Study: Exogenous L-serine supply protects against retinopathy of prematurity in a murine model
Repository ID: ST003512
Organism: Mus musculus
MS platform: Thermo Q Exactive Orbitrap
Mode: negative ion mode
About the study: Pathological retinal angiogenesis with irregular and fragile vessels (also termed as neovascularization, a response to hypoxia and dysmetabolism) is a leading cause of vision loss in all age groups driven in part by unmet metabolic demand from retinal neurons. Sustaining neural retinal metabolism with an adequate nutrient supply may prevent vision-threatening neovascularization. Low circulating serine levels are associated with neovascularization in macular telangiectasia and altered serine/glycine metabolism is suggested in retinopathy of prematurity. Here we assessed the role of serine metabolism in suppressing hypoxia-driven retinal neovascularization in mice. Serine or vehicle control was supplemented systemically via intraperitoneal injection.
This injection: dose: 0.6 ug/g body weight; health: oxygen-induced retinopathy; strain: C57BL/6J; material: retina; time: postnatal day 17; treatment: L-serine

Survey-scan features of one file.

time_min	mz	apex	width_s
1.43	254.2194	1.2e4	27
1.46	94.9624	2.5e4	26
1.46	246.0983	2.1e4	108
1.46	203.0672	1.9e4	28
1.46	279.1099	1.8e4	18
1.46	82.9528	1.6e4	23
1.46	93.0193	1.6e4	91
1.46	145.0140	1.5e4	36
1.46	139.0056	1.4e4	20
1.46	108.0463	1.4e4	11
1.46	191.1062	1.2e4	12
1.48	78.3867	2.8e4	8
1.48	88.4918	1.8e4	10
1.48	96.9835	1.6e4	34
1.48	69.9188	1.5e4	33
1.48	143.0472	1.3e4	23
1.50	146.0344	1.0e5	190
1.50	212.0927	1.0e5	178
1.50	143.0348	8.2e4	176
1.50	200.0563	7.5e4	131
1.50	252.0990	7.2e4	178
1.50	142.0395	6.6e4	190
1.50	115.0287	6.3e4	152
1.50	227.1036	6.1e4	134
1.50	201.0879	5.9e4	181
1.50	218.1033	5.8e4	141
1.50	170.0457	5.6e4	173
1.50	197.0566	5.3e4	64
1.50	92.0322	5.1e4	169
1.50	197.0817	4.9e4	131
1.50	158.0344	4.7e4	190
1.50	164.0643	4.5e4	183
1.50	170.0708	4.1e4	52
1.50	172.0501	4.0e4	158
1.50	137.0535	4.0e4	19
1.50	269.1144	3.8e4	27
1.50	134.0538	3.8e4	147
1.50	206.0669	3.7e4	45
1.50	218.0669	3.7e4	81
1.50	278.1147	3.6e4	30
